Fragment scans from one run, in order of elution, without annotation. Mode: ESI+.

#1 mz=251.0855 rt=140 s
dominant [above 33% of base peak]: 109.0321; 109.0635; 115.0148; 161.0964; 177.0049; 184.0608; 185.0390; 187.0679; 189.1240; 193.0616; 199.1058; 202.0674; 223.1400; 247.0893

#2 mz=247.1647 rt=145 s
dominant [above 33% of base peak]: 247.1644 | intermediate [8-33%]: 83.0843; 100.0859; 172.1330; 189.0920; 200.0299; 211.1326 | minor [below 8%]: 98.0211; 116.0552; 125.0928; 135.0695; 175.0860; 179.1277; 227.0685

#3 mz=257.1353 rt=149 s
dominant [above 33% of base peak]: 257.1339 | intermediate [8-33%]: 89.0596; 125.0588; 137.0476; 140.1154; 143.1043; 179.0593; 181.1202; 215.0370; 215.9967; 216.0253; 221.1127; 239.1455; 248.1138

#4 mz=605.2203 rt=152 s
dominant [above 33% of base peak]: 605.2231 | intermediate [8-33%]: 602.2247 | minor [below 8%]: 156.0093; 167.0719; 279.1060; 323.1818; 395.1107; 397.1267; 440.1605; 521.1803; 590.2035; 602.7108; 603.1943; 603.2413

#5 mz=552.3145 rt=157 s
dominant [above 33% of base peak]: 156.0764; 181.0480; 552.3174 | intermediate [8-33%]: 145.0489; 171.0773; 265.1418; 267.1528; 269.1600; 293.1421; 307.1510; 340.1743; 343.0959; 549.1558; 550.2546

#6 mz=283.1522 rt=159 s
dominant [above 33% of base peak]: 123.0417; 283.1509 | intermediate [8-33%]: 112.0857; 124.0443; 156.0123; 156.0901; 167.0638; 205.1302; 225.1052; 229.1571; 265.1437; 267.1633; 272.0589; 281.1340

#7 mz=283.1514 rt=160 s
dominant [above 33% of base peak]: 112.0850; 123.0405; 283.1530 | intermediate [8-33%]: 101.0639; 108.0452; 113.0844; 121.0234; 141.0480; 159.1084; 167.0618; 168.0690; 177.0908; 219.0287; 267.1769

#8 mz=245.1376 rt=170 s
dominant [above 33% of base peak]: 245.1375 | intermediate [8-33%]: 97.1018; 125.0983; 171.0997; 189.1120; 227.1309; 228.1331 | minor [below 8%]: 98.0990; 107.0854; 153.0784; 168.0457; 173.0853; 221.0855; 226.1383

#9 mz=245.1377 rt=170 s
dominant [above 33% of base peak]: 245.1387 | intermediate [8-33%]: 125.0949; 171.1011; 189.1143; 227.1236 | minor [below 8%]: 81.0707; 83.0876; 97.1032; 104.0722; 107.0873; 121.0993; 135.0798; 209.1177; 226.1352

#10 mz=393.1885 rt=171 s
dominant [above 33% of base peak]: 393.1876 | intermediate [8-33%]: 391.2318 | minor [below 8%]: 89.0638; 95.0477; 141.0625; 158.0579; 236.0254; 237.1099; 239.1017; 254.1150; 264.1355; 306.0811; 349.2593; 377.1783

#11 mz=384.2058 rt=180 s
dominant [above 33% of base peak]: 384.2058 | intermediate [8-33%]: 89.0609; 133.0762 | minor [below 8%]: 87.0423; 144.0756; 188.1021; 205.1334; 210.1145; 223.0390; 233.1599; 267.1074; 373.2080; 381.6968; 382.2161

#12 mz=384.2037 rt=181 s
dominant [above 33% of base peak]: 384.2075 | intermediate [8-33%]: 159.0471; 183.1489; 225.1067; 234.0105; 241.1081; 258.1448; 348.1376; 373.7108; 382.1972 | minor [below 8%]: 194.1686; 205.0643; 247.1309; 348.1876

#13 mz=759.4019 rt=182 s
dominant [above 33% of base peak]: 759.3975 | intermediate [8-33%]: 435.2337; 701.3940 | minor [below 8%]: 181.0359; 351.1743; 355.1659; 371.1244; 379.2042; 405.1873; 431.1281; 433.1146; 445.1108; 568.2871; 702.3928

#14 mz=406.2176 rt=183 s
dominant [above 33% of base peak]: 406.2181 | intermediate [8-33%]: 89.0562; 188.1029 | minor [below 8%]: 133.0914; 141.0532; 177.1140; 182.0547; 196.1139; 221.1401; 223.1295; 232.1308; 395.2247; 403.7123; 404.2040

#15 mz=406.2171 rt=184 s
dominant [above 33% of base peak]: 406.2166 | intermediate [8-33%]: 89.0624; 403.7111 | minor [below 8%]: 133.0864; 151.0356; 166.0902; 177.1130; 188.1006; 207.0513; 210.1148; 238.1086; 263.1315; 327.1752; 404.2134

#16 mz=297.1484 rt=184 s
dominant [above 33% of base peak]: 107.0504; 133.0644; 297.1440 | intermediate [8-33%]: 79.0548; 134.0656; 149.0953; 177.0925; 191.1078; 193.1225; 223.0729; 251.1123; 278.1467; 295.1592; 295.1884

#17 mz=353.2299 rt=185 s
dominant [above 33% of base peak]: 353.2298 | intermediate [8-33%]: 335.2165; 351.1750; 351.2145 | minor [below 8%]: 108.0484; 131.0832; 137.0585; 159.0955; 207.1108; 237.1096; 248.0760; 267.0877; 285.0314; 336.2320

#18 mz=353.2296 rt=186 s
dominant [above 33% of base peak]: 353.2304 | intermediate [8-33%]: 335.2211; 351.1774; 351.2132 | minor [below 8%]: 81.0691; 134.0403; 237.1083; 251.1286; 258.0978; 267.0866; 285.0309; 315.1902; 318.1503; 333.1578

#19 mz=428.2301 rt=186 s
dominant [above 33% of base peak]: 428.2301 | intermediate [8-33%]: 133.0853; 425.7331 | minor [below 8%]: 87.0442; 89.0586; 166.0874; 177.1029; 188.1059; 225.1035; 226.0685; 232.0674; 417.2351; 417.7488; 426.2212

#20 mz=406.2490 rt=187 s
dominant [above 33% of base peak]: 89.0584; 133.0849; 155.0994; 177.1132 | intermediate [8-33%]: 102.0684; 120.0708; 124.0799; 146.0931; 167.0686; 181.0515; 192.0736; 221.1403; 243.1505; 406.2489

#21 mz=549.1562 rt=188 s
dominant [above 33% of base peak]: 549.1605 | minor [below 8%]: 116.0772; 145.0446; 172.0756; 176.0746; 209.0896; 235.0945; 301.0639; 304.1058; 337.1873; 347.1704; 473.1382; 537.2476; 547.1916

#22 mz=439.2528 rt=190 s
dominant [above 33% of base peak]: 89.0591; 133.0831; 166.0883; 177.1114; 437.2554 | intermediate [8-33%]: 144.0772; 155.1057; 175.0916; 188.0995; 210.1202; 221.1384; 232.1320; 243.1571; 254.1425

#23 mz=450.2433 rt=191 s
dominant [above 33% of base peak]: 450.2448 | intermediate [8-33%]: 144.0725; 210.1187; 439.2537; 447.7428; 448.2314 | minor [below 8%]: 133.0893; 193.1155; 211.0938; 232.1307; 289.0973; 295.0988; 316.1667; 447.2363

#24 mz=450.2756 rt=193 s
dominant [above 33% of base peak]: 89.0592; 133.0842; 155.1003; 177.1114; 199.1247 | intermediate [8-33%]: 90.0640; 102.0675; 124.0789; 146.0935; 164.1076; 221.1404; 243.1511; 411.1435; 450.2728

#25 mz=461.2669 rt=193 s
dominant [above 33% of base peak]: 89.0588; 133.0874; 144.0782; 166.0877; 177.1106; 210.1155 | intermediate [8-33%]: 87.0383; 134.0909; 151.0336; 155.0964; 188.1034; 199.1254; 232.1256; 251.0685

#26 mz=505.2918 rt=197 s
dominant [above 33% of base peak]: 89.0591; 133.0852; 166.0881; 188.1012; 210.1160; 221.1366 | intermediate [8-33%]: 144.0771; 177.1093; 199.1254; 211.1671; 212.1271; 254.1380; 481.2684; 502.2611

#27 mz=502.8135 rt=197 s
dominant [above 33% of base peak]: 89.0598; 133.0854; 166.0881; 501.2609 | intermediate [8-33%]: 144.0776; 177.1082; 185.0807; 188.1021; 199.1264; 210.1107; 221.1389; 243.1522; 277.1386; 500.1508

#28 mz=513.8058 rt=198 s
dominant [above 33% of base peak]: 133.0847; 144.0770; 166.0892; 177.1104; 188.1028; 199.1253; 210.1143; 232.1279; 243.1452; 505.2909; 505.7972; 513.8008 | intermediate [8-33%]: 89.0574; 483.7756

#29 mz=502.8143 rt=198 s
dominant [above 33% of base peak]: 89.0583; 133.0825; 177.1137; 210.1154; 501.2728 | intermediate [8-33%]: 144.0777; 155.0977; 166.0822; 166.1020; 188.1055; 199.1256; 221.1416; 232.1284; 254.1432

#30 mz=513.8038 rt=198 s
dominant [above 33% of base peak]: 89.0580; 133.0864; 188.1018; 232.1276; 254.1452; 494.3019; 502.8086; 505.2908; 505.7998; 512.2663; 513.8072 | intermediate [8-33%]: 166.0884; 283.1832; 444.2743

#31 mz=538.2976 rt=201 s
dominant [above 33% of base peak]: 538.2963 | intermediate [8-33%]: 133.0850; 232.1293 | minor [below 8%]: 89.0589; 166.0876; 184.0740; 254.1438; 276.1577; 298.1585; 527.3051; 527.8054; 535.3030; 535.8057; 536.2927

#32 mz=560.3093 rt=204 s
dominant [above 33% of base peak]: 560.3075 | intermediate [8-33%]: 133.0871; 177.1119; 557.2949; 558.3083 | minor [below 8%]: 89.0609; 166.0868; 178.1162; 221.0732; 267.1586; 276.1576; 304.1269; 307.1874; 329.1639

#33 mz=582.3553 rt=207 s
dominant [above 33% of base peak]: 89.0615; 133.0847; 155.0987; 177.1115; 199.1240; 221.1362; 580.3444 | intermediate [8-33%]: 80.0557; 124.0806; 243.1483; 265.1628; 309.1815; 571.3230; 579.3149

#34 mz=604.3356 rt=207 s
dominant [above 33% of base peak]: 604.3334 | intermediate [8-33%]: 89.0584; 210.1131; 232.1305; 254.1425; 298.1682; 593.3492; 601.3314; 601.8611; 602.3642 | minor [below 8%]: 87.0431; 133.0823; 285.0169; 593.8465

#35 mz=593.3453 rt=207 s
dominant [above 33% of base peak]: 283.1702; 307.1680; 349.1797 | intermediate [8-33%]: 89.0588; 107.0471; 131.0456; 133.0489; 133.0845; 177.1121; 284.1716; 295.1046; 308.1698; 379.1926; 409.1902

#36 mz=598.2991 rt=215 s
dominant [above 33% of base peak]: 184.0730; 598.2963 | intermediate [8-33%]: 595.3504; 596.3497 | minor [below 8%]: 124.9982; 184.1299; 185.0769; 212.1055; 299.1098; 335.1869; 495.7469; 595.2084; 595.4114; 596.3082

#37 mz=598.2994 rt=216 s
dominant [above 33% of base peak]: 184.0718; 598.2974 | intermediate [8-33%]: 299.1125; 301.1232; 379.1991; 595.3434; 596.3122; 596.3560 | minor [below 8%]: 124.9965; 137.1021; 367.1236; 395.2102; 469.5740; 481.2830

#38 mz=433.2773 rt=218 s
dominant [above 33% of base peak]: 433.2773 | minor [below 8%]: 161.1332; 205.0912; 209.0767; 216.1320; 217.1529; 249.0912; 251.1213; 275.1648; 377.2353; 413.2162; 415.1455; 417.2614; 431.2297

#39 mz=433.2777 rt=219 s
dominant [above 33% of base peak]: 433.2766 | intermediate [8-33%]: 383.1080 | minor [below 8%]: 209.0836; 227.1239; 229.1635; 282.0978; 360.9207; 361.4443; 377.2238; 397.1287; 413.2131; 430.2553; 431.1921; 431.2633

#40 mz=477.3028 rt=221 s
dominant [above 33% of base peak]: 477.3041 | intermediate [8-33%]: 475.2632 | minor [below 8%]: 82.0661; 89.0548; 147.1181; 149.1010; 171.0803; 195.0889; 251.1454; 265.1399; 273.1399; 358.2269; 459.2220; 475.1933

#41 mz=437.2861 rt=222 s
dominant [above 33% of base peak]: 435.2699; 437.2864 | intermediate [8-33%]: 435.1972; 435.2316 | minor [below 8%]: 123.0405; 191.0784; 238.1152; 251.2151; 256.1201; 321.1653; 347.7286; 377.2267; 417.2440; 420.2049

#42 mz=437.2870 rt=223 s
dominant [above 33% of base peak]: 435.2361; 435.2683; 437.2864 | intermediate [8-33%]: 377.2422; 435.1863 | minor [below 8%]: 80.0499; 93.0729; 103.0777; 158.0601; 280.1783; 304.1178; 361.0385; 375.1589; 419.2850

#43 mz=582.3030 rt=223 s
dominant [above 33% of base peak]: 184.0746; 582.3000 | intermediate [8-33%]: 173.1477; 188.9927; 251.1582; 267.1526; 279.1114; 337.1463; 351.2202; 353.1884; 475.7024; 579.3093; 579.3588; 580.3397

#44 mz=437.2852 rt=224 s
dominant [above 33% of base peak]: 435.2341; 435.2701; 437.2852 | minor [below 8%]: 145.1027; 150.0578; 210.1629; 251.1561; 252.1657; 277.1059; 288.1157; 347.1461; 377.2294; 419.2827; 423.2410

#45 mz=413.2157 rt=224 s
dominant [above 33% of base peak]: 413.2122 | intermediate [8-33%]: 93.0728; 95.0845; 99.0447; 127.1128; 159.1171; 227.1336; 241.0690; 295.0963; 307.6751; 312.1816; 339.1646; 393.2651; 411.2114

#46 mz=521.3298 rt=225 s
dominant [above 33% of base peak]: 521.3276 | intermediate [8-33%]: 251.1591; 291.1289; 366.6570; 433.2456; 519.2634; 519.2867 | minor [below 8%]: 193.1046; 283.1531; 293.1370; 371.6690; 385.0785; 465.2584; 519.3381

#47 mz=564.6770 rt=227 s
dominant [above 33% of base peak]: 89.0561; 133.0839; 168.1098; 177.1131; 221.1373; 238.0981; 287.8394; 289.8793; 335.1794; 336.1379; 547.2491; 561.3026; 561.3318; 562.3105

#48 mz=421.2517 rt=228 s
dominant [above 33% of base peak]: 419.2391 | intermediate [8-33%]: 125.0924; 127.1118; 143.0842; 153.0870; 165.0869; 167.1019; 179.1046; 186.0986; 195.0714; 306.1115; 313.1883; 317.1845; 341.6899

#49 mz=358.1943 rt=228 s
dominant [above 33% of base peak]: 358.1903 | intermediate [8-33%]: 143.0983; 330.1885; 338.1228; 342.1578 | minor [below 8%]: 75.0447; 109.1051; 123.0785; 163.1139; 171.1106; 189.0375; 193.0658; 255.1012; 263.0792

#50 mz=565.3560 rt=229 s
dominant [above 33% of base peak]: 563.3486; 565.3602 | intermediate [8-33%]: 277.1434; 287.1299; 322.0980; 547.3016; 562.3530; 563.2958 | minor [below 8%]: 89.0595; 154.1238; 174.9612; 225.1158; 355.1132; 519.2310

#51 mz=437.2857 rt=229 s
dominant [above 33% of base peak]: 435.2704; 437.2878 | intermediate [8-33%]: 435.2390 | minor [below 8%]: 147.1027; 195.1080; 225.0489; 250.1722; 251.0872; 321.1625; 335.1841; 416.6737; 417.2364; 419.2825; 435.1585

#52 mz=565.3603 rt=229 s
dominant [above 33% of base peak]: 565.3647 | intermediate [8-33%]: 163.1130; 166.0951; 175.0764; 335.1355; 509.3033; 563.3145; 563.3611 | minor [below 8%]: 143.1058; 153.0781; 207.1398; 234.1078; 373.2005; 398.2278

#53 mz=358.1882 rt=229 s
dominant [above 33% of base peak]: 358.1930 | intermediate [8-33%]: 209.1081; 303.2277; 343.1694 | minor [below 8%]: 127.1058; 133.0990; 166.0533; 175.1525; 181.1226; 191.0642; 234.1662; 255.1282; 320.1573; 323.1851

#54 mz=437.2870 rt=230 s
dominant [above 33% of base peak]: 437.2873 | intermediate [8-33%]: 435.2338; 435.2678 | minor [below 8%]: 95.0902; 155.1070; 167.1046; 247.0785; 284.1565; 321.1710; 350.4352; 375.1661; 377.2277; 417.2547; 435.1894

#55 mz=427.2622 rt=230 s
dominant [above 33% of base peak]: 427.2664 | intermediate [8-33%]: 111.0776; 125.0945; 128.0616; 129.0567; 253.0966; 264.0785; 285.0144; 351.1878; 377.1937; 409.1094; 409.2590; 425.2356 | minor [below 8%]: 425.2839

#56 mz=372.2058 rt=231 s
dominant [above 33% of base peak]: 372.2076 | intermediate [8-33%]: 331.1800 | minor [below 8%]: 81.0681; 97.0489; 120.0813; 208.0985; 267.1641; 297.9916; 319.2698; 342.1936; 348.0128; 356.1696; 366.6804; 370.2234

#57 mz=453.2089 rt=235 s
dominant [above 33% of base peak]: 451.2707; 453.2124 | intermediate [8-33%]: 179.0910; 209.0767; 251.1249; 293.1406; 309.1681; 310.1709; 335.1857; 377.1899; 451.1841 | minor [below 8%]: 126.0035; 249.1442; 363.2114

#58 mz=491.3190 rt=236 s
dominant [above 33% of base peak]: 491.3201 | minor [below 8%]: 129.0688; 147.0781; 169.1203; 189.0601; 209.0789; 221.0846; 325.1412; 457.1704; 471.2560; 475.2728; 480.2517; 489.2180; 489.2696

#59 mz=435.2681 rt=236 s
dominant [above 33% of base peak]: 435.2704 | intermediate [8-33%]: 213.1139; 433.2225; 433.2551 | minor [below 8%]: 143.1022; 189.1269; 245.1292; 251.1322; 319.1493; 377.1887; 377.2196; 401.2108; 415.2641; 417.2647

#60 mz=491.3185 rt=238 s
dominant [above 33% of base peak]: 491.3215 | intermediate [8-33%]: 489.2738 | minor [below 8%]: 153.0470; 166.0507; 210.0428; 211.0719; 241.0610; 245.0830; 265.1569; 437.2617; 459.2483; 488.2849; 489.2325; 489.3124

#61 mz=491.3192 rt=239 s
dominant [above 33% of base peak]: 491.3175 | intermediate [8-33%]: 489.2398; 489.2983 | minor [below 8%]: 126.0980; 135.1115; 143.1216; 153.0576; 202.1373; 218.1135; 220.1759; 235.0575; 270.1579; 424.1796; 475.2476

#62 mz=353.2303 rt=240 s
dominant [above 33% of base peak]: 351.2163; 353.2273 | intermediate [8-33%]: 140.0732 | minor [below 8%]: 97.0640; 105.0728; 179.1118; 187.0978; 209.1211; 217.0782; 222.0904; 258.1714; 262.0056; 279.0217; 319.2319

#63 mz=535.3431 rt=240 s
dominant [above 33% of base peak]: 535.3441 | intermediate [8-33%]: 533.2673; 533.3043 | minor [below 8%]: 156.1644; 177.1185; 351.1814; 351.2069; 419.2393; 436.7809; 494.1830; 517.2615; 529.2779; 532.8952; 533.3666

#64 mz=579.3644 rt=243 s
dominant [above 33% of base peak]: 577.3398; 579.3635 | intermediate [8-33%]: 576.3195 | minor [below 8%]: 195.1319; 321.1702; 421.2697; 456.2602; 461.2544; 463.2728; 495.2965; 523.2897; 523.3189; 559.3339; 577.2153

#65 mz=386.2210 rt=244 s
dominant [above 33% of base peak]: 386.2225 | intermediate [8-33%]: 345.1957 | minor [below 8%]: 224.1042; 227.1277; 229.0906; 251.1537; 262.1450; 303.1647; 329.1626; 342.2018; 346.1974; 358.2283; 370.1902; 371.1916

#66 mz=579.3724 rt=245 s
dominant [above 33% of base peak]: 577.3322 | intermediate [8-33%]: 147.1151; 241.0974; 243.0525; 265.1082; 288.1413; 354.2325; 363.2143; 420.2538; 421.2611; 563.3709; 576.3259; 576.3705; 577.1519

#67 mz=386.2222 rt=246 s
dominant [above 33% of base peak]: 386.2226 | intermediate [8-33%]: 345.1931 | minor [below 8%]: 99.0816; 224.1028; 251.1524; 288.0722; 329.1673; 342.1997; 343.2034; 346.1921; 356.2086; 370.1970; 371.1893; 374.1647

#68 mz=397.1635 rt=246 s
dominant [above 33% of base peak]: 175.0396; 245.1167; 397.1672 | intermediate [8-33%]: 83.0504; 125.0955; 163.0371; 176.0398; 205.0441; 246.1197; 327.0914; 363.2377; 378.2260; 395.2334; 395.2788

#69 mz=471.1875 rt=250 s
dominant [above 33% of base peak]: 245.0666; 263.0790; 471.1872 | intermediate [8-33%]: 177.1295; 227.0615; 228.0642; 231.1190; 264.0859; 293.1357; 301.1047; 320.1096; 441.1921; 454.1920; 469.2397

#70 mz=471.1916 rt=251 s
dominant [above 33% of base peak]: 471.1931 | intermediate [8-33%]: 151.1150; 155.1026; 171.0266; 227.0580; 227.1164; 245.0617; 263.0715; 297.1741; 301.0901; 391.0887; 391.1362; 455.2159; 469.2348

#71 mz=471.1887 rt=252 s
dominant [above 33% of base peak]: 471.1922 | intermediate [8-33%]: 127.1165; 141.0874; 231.1210; 245.0667; 263.0812; 275.1244; 277.0556; 283.0821; 301.0976; 319.1034; 455.2300; 469.2475; 469.3319

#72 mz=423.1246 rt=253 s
dominant [above 33% of base peak]: 139.1109; 156.0066; 285.0197; 287.0170; 421.2498; 423.1261 | intermediate [8-33%]: 127.0772; 130.0157; 193.1192; 231.1228; 261.1500; 286.0244; 319.1095; 420.2389

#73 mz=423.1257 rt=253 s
dominant [above 33% of base peak]: 139.1090; 156.0132; 285.0204; 421.2534; 423.1200 | intermediate [8-33%]: 146.0653; 211.0938; 286.0156; 287.0171; 288.0119; 319.0382; 386.2130; 414.6722; 420.2424

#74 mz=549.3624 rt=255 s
dominant [above 33% of base peak]: 549.3613 | intermediate [8-33%]: 547.3034; 547.3608 | minor [below 8%]: 141.0887; 165.0970; 184.0708; 335.1844; 357.1914; 359.6579; 393.2231; 435.2401; 530.3004; 546.3512; 547.2429

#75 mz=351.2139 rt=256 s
dominant [above 33% of base peak]: 351.2178 | intermediate [8-33%]: 99.0765; 109.0297; 168.1208; 239.0391; 349.1961 | minor [below 8%]: 81.0734; 173.0573; 181.1212; 243.0854; 249.0903; 252.1096; 264.1145; 333.2196

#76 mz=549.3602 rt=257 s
dominant [above 33% of base peak]: 549.3633 | intermediate [8-33%]: 547.3564 | minor [below 8%]: 86.0652; 184.0712; 273.1355; 291.1655; 307.1492; 349.2017; 486.2551; 511.2913; 546.2868; 546.3586; 547.2449; 547.2947

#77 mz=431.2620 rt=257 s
dominant [above 33% of base peak]: 431.2650 | intermediate [8-33%]: 291.1766 | minor [below 8%]: 133.0625; 142.0480; 179.1068; 182.9814; 187.1424; 245.1373; 359.2608; 375.1597; 385.1602; 394.2295; 400.1340; 429.3088

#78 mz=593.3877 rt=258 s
dominant [above 33% of base peak]: 593.3868 | intermediate [8-33%]: 227.1233; 591.3242 | minor [below 8%]: 157.1385; 207.1390; 335.1970; 349.1594; 349.2078; 374.2217; 379.2238; 432.2044; 535.3327; 590.3758; 591.3832

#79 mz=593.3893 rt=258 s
dominant [above 33% of base peak]: 593.3843 | intermediate [8-33%]: 227.1283; 591.3151; 591.3566 | minor [below 8%]: 229.0554; 229.0719; 265.1365; 323.1774; 433.1936; 453.2461; 573.3279; 590.3008; 590.3908; 591.2451

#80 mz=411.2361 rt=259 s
dominant [above 33% of base peak]: 411.2339 | intermediate [8-33%]: 102.0667; 135.0770; 137.0979; 153.0901; 180.0449; 215.1068; 319.1581; 363.2311; 366.3102; 382.6867; 393.2680; 409.2155; 409.2498

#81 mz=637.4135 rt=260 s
dominant [above 33% of base peak]: 637.4124 | intermediate [8-33%]: 308.1804; 331.1562; 335.2116; 393.1658; 635.3595; 635.4042 | minor [below 8%]: 159.0441; 183.1049; 351.2141; 381.1872; 421.2691; 634.3510; 635.3020

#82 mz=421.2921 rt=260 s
dominant [above 33% of base peak]: 419.2460; 421.2927 | intermediate [8-33%]: 403.2784; 419.2719 | minor [below 8%]: 83.0465; 217.1619; 225.1160; 249.1451; 267.1527; 275.0187; 323.1559; 361.2429; 379.1612; 405.2645

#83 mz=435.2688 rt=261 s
dominant [above 33% of base peak]: 435.2731 | intermediate [8-33%]: 433.2150; 433.2522 | minor [below 8%]: 131.0858; 208.0683; 227.1296; 233.1793; 279.1290; 333.1949; 400.2384; 411.0611; 417.2227; 417.2616; 432.3476

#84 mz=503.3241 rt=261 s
dominant [above 33% of base peak]: 503.3174 | intermediate [8-33%]: 211.1008; 245.1380; 501.2800; 501.3245 | minor [below 8%]: 157.1028; 175.1117; 333.1699; 399.2144; 403.2018; 445.4246; 483.2541; 484.2608; 496.2404

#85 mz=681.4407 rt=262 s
dominant [above 33% of base peak]: 681.4412 | intermediate [8-33%]: 375.2213; 435.1170; 497.0786; 678.3610; 679.2870; 679.4041 | minor [below 8%]: 241.0363; 301.1158; 373.1844; 469.1519; 516.2789; 528.7480; 568.1326

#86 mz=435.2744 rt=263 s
dominant [above 33% of base peak]: 433.2554; 435.2699 | intermediate [8-33%]: 433.2146 | minor [below 8%]: 139.1150; 156.1001; 175.1131; 179.1101; 182.0418; 189.1228; 229.1429; 245.1456; 247.1388; 291.1556; 389.2932

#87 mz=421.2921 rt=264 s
dominant [above 33% of base peak]: 419.2400; 419.2717; 421.2922 | minor [below 8%]: 193.1040; 238.0877; 263.1810; 284.1748; 361.1916; 361.2386; 377.2230; 387.2570; 403.2777; 415.1469; 419.0743

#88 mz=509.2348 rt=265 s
dominant [above 33% of base peak]: 507.2986; 509.2363 | intermediate [8-33%]: 107.0844; 109.1003; 165.0898; 190.0779; 197.1250; 274.1140; 339.1825; 349.2112; 437.2334; 491.3820; 506.2709; 507.2671

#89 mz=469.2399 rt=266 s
dominant [above 33% of base peak]: 469.2411 | intermediate [8-33%]: 103.0394; 381.1658; 435.3093; 466.2574; 467.3134 | minor [below 8%]: 109.0632; 113.0575; 285.1018; 287.0721; 313.1810; 357.9783; 367.1978; 467.2755

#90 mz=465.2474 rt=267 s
dominant [above 33% of base peak]: 462.2220; 463.2255; 465.2462 | intermediate [8-33%]: 123.0408; 133.0947; 135.0797; 275.1540; 385.2060; 415.0898; 419.2729; 447.2704; 462.2877; 462.3237; 463.2722

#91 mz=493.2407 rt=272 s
dominant [above 33% of base peak]: 493.2438 | intermediate [8-33%]: 249.1093; 271.1762; 335.2169; 490.2789; 490.3408; 491.2565; 491.2922 | minor [below 8%]: 147.1110; 249.1421; 255.1552; 333.1682; 447.3028; 451.2394
